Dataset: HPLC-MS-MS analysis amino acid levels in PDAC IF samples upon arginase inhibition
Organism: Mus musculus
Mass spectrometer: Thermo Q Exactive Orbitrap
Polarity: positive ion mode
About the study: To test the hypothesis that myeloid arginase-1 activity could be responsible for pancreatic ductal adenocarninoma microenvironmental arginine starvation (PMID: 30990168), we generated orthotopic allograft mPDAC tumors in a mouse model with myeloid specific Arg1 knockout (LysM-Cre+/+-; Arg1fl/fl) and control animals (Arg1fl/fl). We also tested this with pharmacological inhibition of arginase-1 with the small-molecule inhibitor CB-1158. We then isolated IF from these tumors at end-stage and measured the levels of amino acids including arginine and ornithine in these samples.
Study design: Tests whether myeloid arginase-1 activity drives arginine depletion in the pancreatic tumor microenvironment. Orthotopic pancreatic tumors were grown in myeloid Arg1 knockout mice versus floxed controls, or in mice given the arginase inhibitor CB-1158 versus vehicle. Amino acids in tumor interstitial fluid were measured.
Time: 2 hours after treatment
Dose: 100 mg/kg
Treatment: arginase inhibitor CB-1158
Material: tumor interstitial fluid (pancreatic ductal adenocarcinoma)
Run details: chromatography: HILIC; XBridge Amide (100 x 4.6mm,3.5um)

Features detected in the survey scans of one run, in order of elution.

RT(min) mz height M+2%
4.05 172.1331 1.4e5 -
4.05 353.3527 1.3e5 -
4.05 446.3240 1.2e5 -
4.05 97.0529 1.2e5 -
4.05 407.2027 1.2e5 -
4.05 314.3418 1.1e5 -
4.05 124.9997 1.0e5 -
4.05 444.3678 1.0e5 -
4.05 106.2910 9.7e4 -
4.05 466.3107 6.9e4 -
4.05 145.1217 5.7e4 -
4.07 398.3252 9.4e5 -
4.07 402.3574 8.5e5 -
4.07 370.2943 8.4e5 -
4.07 480.3440 7.6e5 -
4.07 454.2918 7.6e5 -
4.07 430.3886 7.1e5 -
4.07 353.2320 6.5e5 -
4.07 466.3281 5.5e5 -
4.07 301.2846 5.3e5 -
4.07 464.3132 5.3e5 -
4.07 329.3156 4.3e5 -
4.07 481.2400 4.2e5 -
4.07 468.3078 4.2e5 -
4.07 228.2684 4.2e5 -
4.07 302.3050 3.9e5 -
4.07 343.2950 3.8e5 -
4.07 478.2915 3.2e5 -
4.07 368.2795 3.1e5 -
4.07 416.2852 2.9e5 -
4.07 437.2141 2.9e5 -
4.07 460.3105 2.8e5 -
4.07 214.2526 2.5e5 -
4.07 335.2209 2.4e5 -
4.07 393.1869 2.4e5 -
4.07 446.2950 2.3e5 -
4.07 423.1983 2.2e5 -
4.07 344.2785 2.2e5 -
4.07 464.3353 2.1e5 -
4.07 460.7497 2.1e5 -
4.07 371.3272 1.9e5 -
4.07 320.2943 1.7e5 -
4.07 490.3208 1.7e5 -
4.07 328.2325 1.7e5 -
4.07 422.3247 1.7e5 -
4.07 462.2976 1.6e5 -
4.07 442.3524 1.6e5 -
4.07 489.3127 1.5e5 -
4.07 302.2147 1.5e5 -
4.07 246.2061 1.5e5 -
4.07 374.3266 1.4e5 -
4.07 342.2629 1.3e5 -
4.07 124.0833 1.1e5 -
4.07 288.1600 1.1e5 -
4.07 371.3627 1.1e5 -
4.07 299.1483 1.1e5 -
4.07 317.2110 1.1e5 -
4.07 475.2665 1.0e5 -
4.07 102.0337 9.7e4 -
4.07 244.2635 9.3e4 -
4.07 392.2776 8.3e4 -
4.07 291.6468 7.9e4 -
4.07 337.2367 7.6e4 -
4.07 414.3558 7.6e4 -
4.07 200.2371 7.2e4 -
4.07 150.0582 7.0e4 -
4.07 352.2473 6.9e4 -
4.07 122.0842 5.5e4 -
4.07 60.0810 5.3e4 -
4.09 383.6885 2.5e5 -
4.09 485.1811 1.5e5 -
4.09 358.2428 1.5e5 -
4.09 302.1756 9.5e4 -
4.09 391.1878 9.5e4 -
4.09 121.0873 7.8e4 -
4.09 285.2897 6.2e4 -
4.09 415.2761 6.0e4 -
4.09 208.0747 5.6e4 -
4.12 206.0772 5.1e5 -
4.12 489.1621 3.8e5 -
4.12 166.0512 1.7e5 -
4.12 139.0177 1.7e5 -
4.12 279.6465 1.6e5 -
4.12 224.0877 9.8e4 -
4.12 379.2492 9.1e4 -
4.12 263.0312 8.8e4 -
4.12 183.0243 8.7e4 -
4.12 421.2393 7.4e4 -
4.12 268.2031 7.3e4 -
4.12 185.0588 5.9e4 -
4.12 337.1433 5.5e4 -
4.12 62.0602 5.4e4 -
4.12 180.1593 4.9e4 -
4.12 348.2738 4.6e4 -
4.14 240.0653 3.4e5 -
4.14 183.0613 3.3e5 -
4.14 218.0334 1.7e5 -
4.14 104.1068 1.4e5 -
4.14 239.9770 1.1e5 -
4.14 181.0365 9.1e4 -
